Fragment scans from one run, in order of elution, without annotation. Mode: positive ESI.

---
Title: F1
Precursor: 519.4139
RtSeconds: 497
mass: [115.1120, 173.1530, 214.1543, 231.1954, 233.1749, 243.1747, 269.7178, 298.7408, 510.8921, 511.3946, 511.8946, 512.3958, 513.3699, 513.8706]
relInt: [161, 450, 92, 195, 90, 130, 195, 140, 999, 659, 276, 87, 515, 256]

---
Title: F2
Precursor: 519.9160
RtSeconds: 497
mass: [115.1108, 117.0898, 173.1542, 214.1568, 231.1956, 269.7182, 272.1949, 405.3195, 510.8913, 511.3936, 511.8945, 513.3703, 513.8702, 514.3794]
relInt: [170, 94, 353, 95, 120, 107, 88, 85, 999, 576, 257, 274, 256, 82]

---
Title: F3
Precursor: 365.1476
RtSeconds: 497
mass: [158.9659, 159.9651, 243.0997, 267.1646]
relInt: [999, 500, 815, 526]

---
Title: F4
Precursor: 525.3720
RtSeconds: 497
mass: [115.1133, 173.1528, 214.1546, 231.1931, 272.1958, 272.6949, 429.2821, 513.3664, 513.8705, 514.3729, 514.8751, 521.8823, 522.3846, 522.8860]
relInt: [155, 204, 195, 123, 197, 123, 118, 364, 751, 299, 141, 440, 999, 563]

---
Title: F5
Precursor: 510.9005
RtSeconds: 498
mass: [115.1124, 173.1536, 175.1326, 214.1548, 231.1959, 233.1732, 241.1980, 243.1783, 269.7197, 270.2198, 289.2381, 298.7398, 347.2790, 510.8928]
relInt: [429, 999, 400, 472, 391, 361, 327, 340, 561, 264, 689, 285, 280, 935]

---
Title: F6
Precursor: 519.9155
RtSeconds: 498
mass: [115.1108, 117.0911, 173.1536, 214.1558, 233.1733, 243.1781, 269.7179, 298.7401, 510.8931, 511.3942, 511.8944, 513.3692, 513.8710, 514.3740]
relInt: [186, 117, 309, 106, 91, 140, 128, 174, 999, 496, 168, 459, 213, 104]

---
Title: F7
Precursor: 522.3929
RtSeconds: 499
mass: [115.1098, 117.0902, 173.1531, 214.1551, 231.1946, 510.8919, 511.3954, 511.8953, 513.3707, 513.8738, 514.3723, 519.4042, 519.9058, 522.3864]
relInt: [357, 214, 459, 211, 215, 661, 598, 326, 538, 374, 187, 423, 321, 999]

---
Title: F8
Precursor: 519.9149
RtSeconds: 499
mass: [115.1116, 117.0907, 173.1532, 175.1314, 231.1942, 233.1737, 269.7192, 272.1974, 330.2354, 510.8913, 511.3958, 511.8950, 513.3693, 513.8694]
relInt: [193, 178, 367, 89, 106, 152, 202, 156, 98, 999, 780, 189, 458, 193]

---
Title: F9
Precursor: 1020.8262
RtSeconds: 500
mass: [115.1127, 159.1340, 173.1557, 231.1959, 294.8928, 337.0990, 405.3260, 495.3438, 525.1925, 875.6501, 1003.7557, 1004.7635, 1018.7217, 1018.7749]
relInt: [540, 204, 999, 347, 224, 245, 540, 245, 214, 214, 255, 449, 326, 367]

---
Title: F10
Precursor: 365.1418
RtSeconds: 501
mass: [152.1007, 227.0684, 243.0922, 249.2734, 265.1926]
relInt: [377, 452, 999, 415, 396]

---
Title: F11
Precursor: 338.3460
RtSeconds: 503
mass: [107.9108, 123.1165, 156.1384, 158.9683, 179.0845, 226.2211, 233.2240, 268.3356, 269.8554, 282.2852, 296.2933, 321.3141, 336.1101]
relInt: [843, 687, 624, 593, 593, 624, 718, 593, 624, 624, 624, 656, 999]

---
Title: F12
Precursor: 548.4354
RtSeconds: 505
mass: [117.0942, 173.1535, 175.1349, 231.1949, 307.7509, 327.7595, 414.8181, 539.5041, 539.9121, 540.4132, 540.9170, 542.3893, 542.8912, 543.3969]
relInt: [117, 383, 183, 330, 183, 203, 133, 123, 999, 939, 340, 516, 340, 166]

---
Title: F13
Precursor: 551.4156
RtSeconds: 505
mass: [117.0902, 173.1566, 214.1564, 233.1739, 251.1888, 272.1997, 539.9130, 540.4116, 540.9148, 542.3904, 542.8876, 548.4259, 548.9300, 549.4297]
relInt: [192, 355, 196, 151, 159, 268, 999, 527, 334, 259, 309, 452, 845, 155]

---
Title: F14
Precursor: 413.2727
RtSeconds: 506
mass: [80.0687, 129.0726, 131.0997, 151.1533, 159.1138, 173.1326, 177.1318, 207.2162, 271.1472, 278.9052, 301.1404, 395.3657, 411.3110, 411.4317]
relInt: [188, 218, 297, 188, 277, 267, 267, 218, 188, 198, 999, 514, 267, 218]

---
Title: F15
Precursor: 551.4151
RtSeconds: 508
mass: [115.1125, 117.0914, 173.1539, 231.1955, 269.7194, 539.9136, 540.4147, 540.9176, 542.3904, 542.8923, 543.3887, 548.4254, 548.9276, 549.4296]
relInt: [284, 173, 801, 192, 284, 687, 695, 305, 536, 324, 183, 986, 999, 524]

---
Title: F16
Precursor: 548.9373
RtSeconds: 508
mass: [115.1123, 117.0918, 173.1532, 214.1538, 231.1957, 233.1756, 243.1759, 269.7206, 298.7397, 539.9126, 540.4138, 540.9163, 542.3899, 542.8916]
relInt: [185, 70, 294, 61, 100, 83, 75, 173, 137, 999, 607, 182, 280, 150]

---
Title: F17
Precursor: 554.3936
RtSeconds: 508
mass: [115.1118, 173.1538, 231.1955, 243.1764, 272.1970, 272.6956, 542.3924, 542.8900, 543.3897, 543.8953, 550.9030, 551.4065, 551.9057, 552.4085]
relInt: [165, 123, 126, 77, 161, 80, 187, 352, 171, 75, 660, 999, 627, 286]

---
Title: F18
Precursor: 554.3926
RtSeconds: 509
mass: [115.1109, 173.1534, 214.1546, 231.1934, 232.2002, 272.1953, 542.3920, 542.8917, 543.3940, 543.8947, 550.9043, 551.4067, 551.9062, 552.4101]
relInt: [78, 251, 114, 90, 88, 95, 185, 294, 271, 108, 714, 999, 722, 249]

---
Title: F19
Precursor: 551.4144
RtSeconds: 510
mass: [115.1115, 173.1534, 214.1548, 231.1959, 269.7196, 539.9128, 540.4136, 540.9158, 542.3918, 542.8926, 543.3945, 548.4268, 548.9283, 549.4286]
relInt: [261, 738, 190, 366, 264, 708, 997, 383, 582, 458, 184, 999, 874, 504]

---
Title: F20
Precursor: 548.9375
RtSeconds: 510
mass: [115.1116, 117.0915, 173.1541, 231.1951, 233.1744, 269.7192, 298.7414, 301.2195, 327.7618, 539.9138, 540.4139, 540.9155, 542.3931, 542.8955]
relInt: [166, 177, 569, 260, 186, 214, 178, 112, 110, 999, 862, 371, 454, 241]

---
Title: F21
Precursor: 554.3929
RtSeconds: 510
mass: [115.1104, 173.1537, 214.1531, 233.1747, 243.1752, 272.1965, 542.3886, 542.8922, 543.3895, 543.8942, 550.9046, 551.4046, 551.9072, 552.4079]
relInt: [97, 85, 141, 102, 110, 80, 203, 313, 169, 78, 574, 999, 537, 279]

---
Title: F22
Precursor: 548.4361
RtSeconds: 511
mass: [115.1116, 173.1535, 214.1546, 231.1963, 233.1754, 243.1773, 269.7209, 298.7400, 539.9129, 540.4137, 540.9165, 541.4189, 542.3890, 542.8899]
relInt: [305, 365, 93, 168, 120, 92, 113, 111, 999, 633, 237, 104, 343, 195]

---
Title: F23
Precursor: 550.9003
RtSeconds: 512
mass: [115.1115, 117.0922, 173.1538, 231.1949, 298.7379, 539.9130, 540.4158, 540.9164, 542.3900, 542.8907, 543.3965, 548.4265, 548.9280, 550.9039]
relInt: [129, 73, 226, 135, 81, 386, 286, 147, 187, 112, 84, 481, 554, 999]

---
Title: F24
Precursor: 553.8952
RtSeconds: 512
mass: [115.1109, 173.1539, 214.1526, 243.1753, 272.1953, 301.2157, 311.2230, 485.3409, 542.3900, 542.8887, 543.3903, 550.9025, 551.4046, 551.9086]
relInt: [63, 250, 70, 71, 70, 104, 54, 53, 180, 323, 133, 999, 844, 301]

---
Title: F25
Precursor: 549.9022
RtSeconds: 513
mass: [115.1119, 117.0900, 173.1528, 231.1954, 289.2458, 503.3097, 539.9119, 540.4148, 542.3928, 542.8951, 543.3924, 547.4148, 547.9224, 549.8964]
relInt: [346, 263, 430, 319, 227, 235, 999, 852, 518, 414, 203, 414, 211, 334]

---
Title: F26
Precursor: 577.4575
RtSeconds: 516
mass: [115.1116, 117.0899, 173.1531, 214.1662, 231.2044, 232.1953, 233.1748, 298.7414, 299.7433, 327.7588, 568.9319, 569.4360, 569.9418, 571.4163]
relInt: [227, 308, 232, 198, 232, 215, 192, 296, 215, 209, 999, 563, 424, 215]

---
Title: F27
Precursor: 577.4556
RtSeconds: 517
mass: [115.1122, 117.0900, 173.1523, 175.1333, 231.1950, 233.1745, 269.7217, 298.7441, 568.9328, 569.4363, 569.9329, 571.4186, 571.9122, 577.4473]
relInt: [80, 77, 84, 51, 77, 39, 52, 48, 426, 231, 67, 46, 40, 999]

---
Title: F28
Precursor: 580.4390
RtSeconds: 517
mass: [115.1109, 117.0932, 173.1524, 231.1983, 269.7148, 568.9382, 569.4331, 569.9311, 571.4097, 571.9099, 572.4191, 577.4470, 577.9482, 578.4494]
relInt: [166, 99, 225, 111, 101, 245, 355, 199, 150, 120, 205, 651, 999, 416]

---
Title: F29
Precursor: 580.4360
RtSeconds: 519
mass: [115.1129, 173.1537, 214.1558, 231.1937, 568.9355, 569.4351, 569.9355, 571.4113, 571.9146, 572.4116, 577.4471, 577.9480, 578.4518, 580.4279]
relInt: [78, 144, 81, 86, 435, 271, 214, 330, 84, 89, 650, 621, 367, 999]

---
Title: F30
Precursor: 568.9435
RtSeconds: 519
mass: [115.1119, 117.0909, 173.1540, 174.1532, 175.1322, 231.1949, 233.1736, 269.7148, 270.2215, 272.1967, 298.7396, 299.2412, 356.7829, 405.3192]
relInt: [279, 310, 999, 215, 207, 378, 191, 657, 167, 175, 326, 243, 175, 291]

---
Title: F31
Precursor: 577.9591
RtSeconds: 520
mass: [115.1123, 117.0919, 173.1537, 214.1529, 231.1957, 233.1746, 269.7191, 298.7392, 327.7614, 568.9340, 569.4355, 569.9384, 571.4117, 571.9135]
relInt: [165, 106, 403, 81, 228, 93, 150, 139, 77, 999, 606, 272, 235, 171]

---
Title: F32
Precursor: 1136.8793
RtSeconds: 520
mass: [115.1097, 116.1158, 173.1508, 247.1935, 468.0569, 587.6829, 594.7941, 931.5701, 1040.5967, 1119.8407, 1120.8672, 1121.8456]
relInt: [799, 879, 958, 759, 839, 879, 999, 759, 759, 719, 559, 559]

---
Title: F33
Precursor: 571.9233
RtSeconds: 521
mass: [115.1119, 117.0909, 173.1540, 214.1558, 231.1960, 233.1770, 243.1769, 269.7182, 270.2218, 272.1972, 289.2379, 568.9325, 569.4369, 569.9395]
relInt: [705, 380, 999, 267, 358, 250, 361, 381, 240, 260, 257, 662, 881, 368]

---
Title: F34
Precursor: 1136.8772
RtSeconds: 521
mass: [117.0969, 133.0900, 173.1536, 231.1932, 342.1624, 410.0979, 1120.8228, 1123.1412, 1136.8607]
relInt: [77, 48, 86, 68, 44, 46, 31, 42, 999]

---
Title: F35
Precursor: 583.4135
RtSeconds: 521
mass: [115.1122, 173.1535, 214.1550, 243.1763, 272.1964, 272.6996, 571.4092, 571.9145, 572.4128, 579.9246, 580.4257, 580.9273, 581.4264, 583.4051]
relInt: [57, 103, 65, 64, 62, 53, 112, 95, 124, 676, 999, 760, 164, 324]

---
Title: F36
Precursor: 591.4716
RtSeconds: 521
mass: [115.1132, 250.1625, 312.9941, 313.7332, 341.7947, 365.1267, 409.3695, 514.3728, 579.9105, 583.9548, 588.3771, 588.4191, 588.9158, 591.4655]
relInt: [104, 104, 96, 96, 120, 152, 100, 108, 124, 132, 116, 156, 104, 999]

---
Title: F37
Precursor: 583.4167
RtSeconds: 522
mass: [115.1120, 173.1529, 214.1535, 243.1751, 272.1965, 330.2354, 571.4109, 571.9112, 572.4150, 572.9102, 579.9249, 580.4271, 580.9279, 581.4290]
relInt: [72, 128, 119, 70, 81, 71, 152, 229, 105, 65, 921, 999, 796, 278]

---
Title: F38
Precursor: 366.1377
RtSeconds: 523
mass: [139.9209, 184.8910, 243.0986, 254.2702, 300.9148, 326.2010, 366.1385]
relInt: [121, 140, 134, 121, 127, 134, 999]

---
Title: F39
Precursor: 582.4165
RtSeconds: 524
mass: [115.1122, 117.0922, 173.1536, 185.1340, 214.1555, 231.1964, 233.1733, 243.1761, 272.1977, 272.7003, 289.2367, 301.2162, 579.9266, 580.4255]
relInt: [340, 175, 443, 433, 999, 236, 91, 392, 293, 168, 166, 187, 258, 233]

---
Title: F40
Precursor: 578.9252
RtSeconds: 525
mass: [115.1109, 173.1531, 231.1953, 233.1761, 269.7158, 298.7427, 568.9343, 569.4380, 569.9341, 571.4092, 571.9100, 576.4380, 576.9434, 578.9197]
relInt: [264, 352, 143, 247, 194, 160, 999, 632, 282, 274, 407, 156, 171, 329]

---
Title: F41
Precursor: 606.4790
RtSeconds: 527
mass: [115.1119, 117.0970, 233.1757, 267.1584, 272.1913, 299.2447, 311.7048, 357.2791, 597.9545, 598.0865, 598.4579, 600.9239, 602.9683, 604.4631]
relInt: [530, 363, 590, 394, 348, 378, 348, 409, 999, 378, 696, 409, 500, 409]

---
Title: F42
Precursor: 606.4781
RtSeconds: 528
mass: [115.1105, 117.0910, 173.1509, 175.1318, 233.1744, 269.7224, 272.7013, 315.1576, 365.1241, 529.4072, 597.9519, 598.4572, 598.9586, 600.9274]
relInt: [217, 210, 223, 184, 164, 164, 164, 177, 237, 269, 854, 999, 703, 217]

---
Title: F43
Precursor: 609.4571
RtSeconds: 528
mass: [173.1563, 214.1535, 231.1949, 269.7143, 298.7389, 327.7629, 597.9532, 598.4517, 598.9570, 600.4360, 600.9210, 606.4665, 606.9673, 607.4727]
relInt: [188, 164, 216, 164, 303, 111, 226, 233, 327, 212, 153, 909, 999, 742]

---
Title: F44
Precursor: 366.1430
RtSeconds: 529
mass: [133.0831, 142.0787, 193.0763, 205.1096, 214.9951, 238.9088, 243.0999, 257.2177, 366.1393]
relInt: [108, 124, 108, 103, 103, 98, 88, 118, 999]

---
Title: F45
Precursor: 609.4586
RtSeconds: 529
mass: [115.1122, 173.1527, 231.1974, 529.4096, 597.9536, 598.4558, 598.9589, 599.4607, 600.4300, 600.9352, 601.4338, 606.4684, 606.9691, 607.4712]
relInt: [112, 225, 135, 96, 376, 233, 92, 134, 217, 181, 96, 851, 999, 592]

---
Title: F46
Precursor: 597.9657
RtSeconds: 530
mass: [115.1121, 117.0900, 141.1126, 173.1532, 231.1970, 233.1743, 269.7197, 270.2220, 272.1931, 289.2363, 298.7382, 301.2202, 328.2665, 405.3227]
relInt: [400, 352, 605, 999, 689, 310, 452, 363, 358, 284, 825, 326, 342, 368]

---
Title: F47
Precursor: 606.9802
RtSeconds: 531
mass: [115.1120, 117.0913, 173.1535, 175.1322, 231.1958, 269.7201, 298.7396, 327.7602, 597.9540, 598.4557, 598.9577, 599.4568, 600.4313, 600.9352]
relInt: [218, 210, 456, 143, 100, 120, 117, 99, 999, 584, 276, 95, 238, 129]

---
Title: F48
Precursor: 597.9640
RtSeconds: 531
mass: [115.1116, 117.0910, 141.1131, 173.1532, 214.1547, 231.1958, 233.1743, 269.7198, 272.1976, 289.2377, 291.2196, 298.7391, 327.7603, 356.7854]
relInt: [287, 310, 243, 999, 243, 558, 312, 418, 266, 246, 241, 292, 296, 250]

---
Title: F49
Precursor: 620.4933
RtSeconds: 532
mass: [117.0920, 173.1526, 235.1869, 283.7340, 308.2362, 385.7972, 555.7087, 611.9700, 612.4620, 616.9293, 617.4274, 617.9373, 618.4365, 618.5145]
relInt: [596, 649, 438, 421, 473, 456, 438, 526, 666, 999, 736, 684, 754, 526]

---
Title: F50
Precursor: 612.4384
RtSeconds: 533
mass: [173.1530, 214.1562, 231.1926, 232.1976, 243.1737, 272.1965, 301.2155, 600.4352, 600.9316, 601.4318, 608.9458, 609.4478, 609.9495, 610.4505]
relInt: [172, 69, 107, 39, 79, 63, 61, 80, 126, 67, 969, 999, 457, 338]

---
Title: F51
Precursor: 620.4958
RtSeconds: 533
mass: [173.1515, 231.1968, 280.1886, 337.1086, 365.1312, 380.9003, 455.9174, 611.9664, 616.9357, 617.2969, 617.4224, 617.9307, 618.4315, 618.5291]
relInt: [473, 268, 268, 278, 278, 278, 268, 391, 484, 515, 566, 999, 607, 257]

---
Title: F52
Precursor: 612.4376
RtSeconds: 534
mass: [115.1107, 173.1537, 214.1546, 231.1959, 243.1772, 272.1974, 272.7000, 600.4334, 600.9341, 601.4327, 608.9468, 609.4480, 609.9484, 610.4524]
relInt: [55, 92, 63, 48, 85, 40, 49, 69, 118, 59, 833, 999, 628, 216]

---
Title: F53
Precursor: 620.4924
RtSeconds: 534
mass: [173.1557, 307.1063, 312.7624, 365.1352, 381.3389, 570.8692, 572.9374, 579.4277, 598.4709, 611.9714, 616.9324, 617.4292, 617.9399, 618.4299]
relInt: [670, 270, 294, 353, 270, 317, 294, 294, 270, 599, 494, 423, 999, 517]

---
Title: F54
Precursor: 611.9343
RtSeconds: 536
mass: [115.1137, 117.0900, 173.1539, 214.1553, 231.1958, 272.1926, 301.2167, 600.4330, 600.9277, 601.4297, 608.9469, 609.4465, 609.9494, 611.9254]
relInt: [50, 31, 34, 33, 39, 44, 52, 103, 65, 51, 999, 662, 406, 627]

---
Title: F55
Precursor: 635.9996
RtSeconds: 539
mass: [115.1098, 117.0941, 233.1757, 243.1684, 298.7358, 298.7633, 312.1858, 369.2689, 568.9324, 626.9861, 627.4796, 627.9965, 633.5362, 634.1168]
relInt: [435, 653, 602, 320, 371, 397, 320, 307, 333, 525, 999, 435, 359, 397]

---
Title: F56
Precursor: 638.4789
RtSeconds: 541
mass: [115.1121, 117.0908, 173.1532, 231.1939, 233.1737, 269.7170, 626.9768, 627.4794, 627.9830, 629.4534, 629.9556, 635.4902, 635.9921, 636.4946]
relInt: [88, 93, 128, 93, 88, 89, 234, 160, 101, 169, 73, 824, 999, 499]

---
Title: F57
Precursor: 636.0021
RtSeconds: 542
mass: [115.1117, 117.0901, 173.1530, 231.1928, 269.7178, 298.7451, 327.7586, 626.9756, 627.4736, 627.9786, 629.4594, 629.9572, 630.4602, 630.9510]
relInt: [161, 364, 575, 294, 155, 159, 248, 999, 573, 250, 308, 197, 120, 132]

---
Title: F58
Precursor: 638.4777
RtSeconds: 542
mass: [115.1133, 117.0908, 173.1539, 231.1953, 269.7185, 298.7372, 626.9757, 627.4787, 627.9771, 629.9559, 635.4910, 635.9911, 636.4933, 638.4706]
relInt: [52, 58, 162, 87, 55, 66, 154, 172, 59, 75, 878, 999, 340, 813]

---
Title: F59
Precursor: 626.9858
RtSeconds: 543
mass: [115.1120, 173.1528, 174.1585, 231.1974, 233.1715, 241.1978, 250.2142, 269.7188, 270.2192, 272.1956, 289.2363, 327.7561, 330.2462, 414.8238]
relInt: [756, 999, 340, 636, 409, 310, 287, 583, 371, 325, 295, 310, 318, 287]

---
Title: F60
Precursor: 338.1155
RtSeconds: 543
mass: [184.8877, 213.2237, 275.1036, 319.2655]
relInt: [679, 999, 839, 839]

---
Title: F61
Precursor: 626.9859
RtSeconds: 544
mass: [115.1130, 117.0911, 173.1539, 174.1594, 175.1331, 231.1958, 233.1739, 241.2032, 269.7213, 272.1960, 289.2383, 298.7406, 299.2388, 327.7628]
relInt: [409, 258, 999, 198, 189, 390, 318, 203, 449, 153, 258, 392, 241, 213]

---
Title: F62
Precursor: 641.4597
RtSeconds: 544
mass: [115.1128, 173.1542, 175.1330, 243.1759, 272.1941, 301.2224, 301.7204, 369.2639, 629.4558, 629.9551, 637.9682, 638.4701, 638.9714, 639.4711]
relInt: [36, 35, 21, 19, 42, 19, 19, 22, 38, 37, 592, 999, 408, 157]

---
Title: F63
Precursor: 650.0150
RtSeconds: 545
mass: [189.1136, 232.1541, 337.1056, 338.1109, 354.2759, 367.2429, 443.7989, 640.9960, 646.4528, 646.9656, 647.4518, 647.9463, 648.4252, 650.0062]
relInt: [128, 133, 351, 250, 122, 122, 122, 260, 186, 229, 202, 282, 478, 999]

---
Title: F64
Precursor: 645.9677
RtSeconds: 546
mass: [115.1090, 117.0927, 233.0817, 233.1768, 337.1037, 481.8834, 637.4415, 637.9603, 640.9905, 641.4911, 641.9548, 642.4508, 642.9514, 643.9501]
relInt: [678, 696, 410, 553, 963, 428, 999, 678, 981, 696, 892, 910, 428, 464]

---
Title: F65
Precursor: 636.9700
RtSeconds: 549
mass: [115.1120, 117.0902, 173.1534, 175.1310, 231.1952, 233.1714, 269.7184, 429.2774, 626.9745, 627.4773, 627.9757, 629.4539, 629.9509, 634.4823]
relInt: [614, 377, 667, 146, 385, 297, 138, 204, 999, 720, 382, 410, 158, 171]

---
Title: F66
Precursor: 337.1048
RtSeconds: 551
mass: [108.0783, 129.9891, 178.0991, 267.1097, 307.0609, 337.1046]
relInt: [52, 59, 49, 56, 52, 999]

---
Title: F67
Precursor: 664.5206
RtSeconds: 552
mass: [115.1118, 117.0905, 173.1529, 175.1350, 176.1332, 231.1949, 233.1783, 340.2386, 385.8080, 655.9955, 656.5068, 658.0109, 658.9809, 662.5185]
relInt: [458, 777, 500, 430, 402, 624, 833, 430, 430, 860, 472, 374, 999, 444]

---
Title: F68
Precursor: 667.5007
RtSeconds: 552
mass: [115.1109, 117.0912, 173.1528, 231.1942, 272.6950, 292.2191, 439.2867, 655.9949, 656.5066, 664.3346, 664.5093, 665.0107, 665.5158, 667.4932]
relInt: [121, 118, 151, 100, 91, 85, 78, 109, 169, 91, 884, 999, 483, 661]

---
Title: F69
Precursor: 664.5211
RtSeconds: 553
mass: [115.1098, 117.0913, 173.1540, 298.7458, 330.2437, 429.2849, 655.9906, 656.4980, 656.9976, 657.5002, 658.4672, 658.9667, 662.4855, 664.5113]
relInt: [32, 48, 105, 24, 30, 24, 134, 119, 53, 26, 67, 25, 28, 999]

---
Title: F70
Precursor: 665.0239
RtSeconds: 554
mass: [115.1123, 116.1174, 117.0897, 159.1366, 173.1551, 174.1570, 175.1333, 176.1398, 231.1936, 445.3051, 655.9984, 656.4971, 656.9993, 658.4818]
relInt: [447, 253, 493, 226, 646, 244, 344, 208, 461, 249, 999, 764, 321, 339]

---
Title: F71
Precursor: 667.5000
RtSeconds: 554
mass: [115.1113, 117.0913, 173.1540, 231.1965, 233.1747, 269.7190, 655.9963, 656.4985, 656.9990, 658.4734, 664.5108, 665.0130, 665.5128, 667.4900]
relInt: [91, 64, 147, 35, 34, 53, 59, 88, 51, 58, 999, 810, 436, 538]

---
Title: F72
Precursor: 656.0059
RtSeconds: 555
mass: [115.1134, 173.1535, 231.1977, 241.1991, 243.1750, 269.7212, 272.1981, 272.6950, 289.2397, 298.7383, 327.7586, 385.7961, 510.8860, 655.9980]
relInt: [283, 552, 279, 98, 144, 149, 103, 110, 161, 317, 223, 98, 106, 999]

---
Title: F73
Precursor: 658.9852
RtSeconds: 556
mass: [115.1134, 117.0900, 173.1535, 231.1941, 232.1855, 233.1745, 269.7174, 291.2189, 298.7419, 330.2398, 356.7816, 655.9993, 656.4977, 656.9963]
relInt: [189, 299, 495, 395, 149, 259, 342, 183, 202, 222, 163, 743, 999, 246]

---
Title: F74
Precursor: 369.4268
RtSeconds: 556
mass: [107.9670, 123.9366, 175.0189, 184.8940, 225.1404, 261.1163, 268.2613, 279.2709, 284.8113, 340.2129, 346.9642, 356.8924, 367.1415, 369.4275]
relInt: [73, 70, 64, 67, 70, 70, 102, 64, 41, 60, 70, 60, 92, 999]

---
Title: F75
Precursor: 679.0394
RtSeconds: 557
mass: [115.1090, 173.1540, 337.0991, 338.1077, 341.7657, 365.1371, 366.1392, 664.4484, 670.0154, 675.4762, 675.9689, 676.4833, 677.4502, 679.0297]
relInt: [297, 236, 557, 297, 157, 999, 266, 163, 194, 357, 454, 224, 418, 842]

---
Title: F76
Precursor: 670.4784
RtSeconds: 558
mass: [115.1120, 173.1537, 231.1952, 233.1762, 272.1970, 371.2429, 387.2689, 658.4774, 658.9763, 666.9881, 667.4896, 667.9916, 668.4935, 670.4686]
relInt: [44, 56, 25, 22, 18, 18, 17, 22, 27, 663, 999, 483, 142, 215]

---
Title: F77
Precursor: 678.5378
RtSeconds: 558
mass: [173.1570, 280.1920, 337.1049, 365.1361, 366.1379, 367.1278, 368.2682, 607.3780, 666.4561, 674.9777, 675.4776, 675.8300, 675.9728, 676.4694]
relInt: [268, 104, 455, 999, 209, 108, 116, 104, 101, 347, 298, 108, 119, 153]

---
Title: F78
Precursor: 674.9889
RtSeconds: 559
mass: [117.0907, 123.9411, 173.1592, 254.7974, 311.1930, 337.1084, 356.7875, 365.1350, 607.4346, 670.9736, 671.4758, 672.4849, 672.9133, 673.4855]
relInt: [261, 326, 336, 261, 282, 641, 282, 999, 304, 695, 380, 424, 336, 304]

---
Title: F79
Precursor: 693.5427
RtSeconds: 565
mass: [115.0729, 115.1116, 117.0915, 173.1537, 175.1312, 231.2030, 232.2009, 233.1721, 679.4948, 686.0211, 687.4933, 691.5023, 691.8874, 693.5331]
relInt: [52, 43, 55, 48, 44, 42, 47, 59, 40, 38, 53, 60, 42, 999]

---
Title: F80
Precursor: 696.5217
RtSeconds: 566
mass: [115.1119, 117.0903, 173.1547, 214.1536, 231.1942, 233.1737, 482.3641, 485.3439, 685.0158, 686.0184, 693.5305, 694.0331, 694.5380, 696.5124]
relInt: [92, 68, 127, 55, 58, 82, 64, 64, 132, 68, 976, 999, 539, 635]

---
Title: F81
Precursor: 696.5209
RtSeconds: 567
mass: [115.1114, 117.0916, 173.1519, 231.1911, 233.1696, 298.7400, 685.0149, 685.5175, 686.0214, 686.5367, 687.4990, 693.5326, 694.0327, 694.5340]
relInt: [69, 55, 137, 36, 47, 53, 61, 101, 77, 39, 33, 867, 999, 551]

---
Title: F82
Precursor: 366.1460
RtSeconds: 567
mass: [107.9649, 141.1127, 147.0800, 151.0979, 212.2352, 347.3251, 361.1195]
relInt: [759, 559, 879, 999, 759, 679, 799]

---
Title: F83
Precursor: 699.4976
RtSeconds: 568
mass: [115.1107, 117.0929, 173.1527, 243.1729, 272.2008, 687.5044, 688.0010, 696.0078, 696.2065, 696.5107, 696.6035, 697.0109, 697.5140, 699.4911]
relInt: [40, 34, 74, 50, 34, 40, 64, 891, 33, 999, 33, 553, 183, 331]

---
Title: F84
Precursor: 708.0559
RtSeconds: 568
mass: [134.0876, 261.1102, 269.7177, 365.1366, 366.1365, 443.8326, 670.5470, 688.5217, 703.9947, 704.4985, 705.0056, 705.8942, 706.4739, 708.0494]
relInt: [80, 80, 73, 999, 183, 70, 80, 76, 103, 123, 93, 80, 73, 421]

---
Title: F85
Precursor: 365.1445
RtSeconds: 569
mass: [123.9433, 129.0683, 145.0279, 151.0980, 165.0928, 179.0956, 213.0177, 214.9896, 243.0947, 279.1215, 307.2389, 325.1827, 329.0734, 351.8401]
relInt: [732, 832, 732, 865, 732, 899, 799, 699, 999, 666, 633, 699, 732, 699]

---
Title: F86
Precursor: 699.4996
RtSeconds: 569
mass: [117.0916, 173.1538, 231.2000, 272.1983, 301.2175, 311.2158, 429.2758, 445.3165, 687.9921, 688.5001, 696.0078, 696.5119, 697.0127, 697.5135]
relInt: [24, 46, 22, 18, 20, 18, 20, 22, 26, 21, 516, 999, 467, 103]

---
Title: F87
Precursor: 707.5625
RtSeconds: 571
mass: [115.1123, 173.1508, 251.1608, 269.7288, 285.8110, 365.1366, 366.1414, 407.3014, 495.2682, 686.0142, 703.9999, 704.4893, 704.9979, 705.6279]
relInt: [107, 135, 96, 100, 103, 999, 167, 103, 143, 100, 195, 378, 259, 119]

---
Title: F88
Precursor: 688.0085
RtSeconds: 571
mass: [115.1134, 117.0907, 173.1544, 231.1996, 232.1927, 233.1743, 289.2404, 298.7391, 327.7579, 328.2602, 685.0175, 685.5219, 686.0183, 688.0067]
relInt: [276, 452, 685, 323, 252, 385, 262, 395, 452, 276, 975, 999, 447, 266]

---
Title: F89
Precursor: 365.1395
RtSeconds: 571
mass: [168.0617, 243.0975, 243.1564, 282.3261, 347.2814, 347.3200, 349.2568, 365.1343]
relInt: [21, 20, 20, 19, 17, 19, 24, 999]

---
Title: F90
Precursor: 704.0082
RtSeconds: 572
mass: [97.0977, 311.2879, 323.2534, 324.2944, 365.1367, 366.1456, 375.2684, 551.3317, 586.9521, 699.9958, 700.5132, 700.9961, 701.5400, 703.9983]
relInt: [119, 97, 97, 102, 999, 271, 102, 178, 110, 305, 161, 161, 106, 309]

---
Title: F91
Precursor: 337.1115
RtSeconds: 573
mass: [142.8359, 223.1671, 303.3102, 335.1776, 335.2841]
relInt: [999, 955, 999, 651, 955]

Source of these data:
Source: Homo sapiens
Mass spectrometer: maXis
Material: skin swab
Project: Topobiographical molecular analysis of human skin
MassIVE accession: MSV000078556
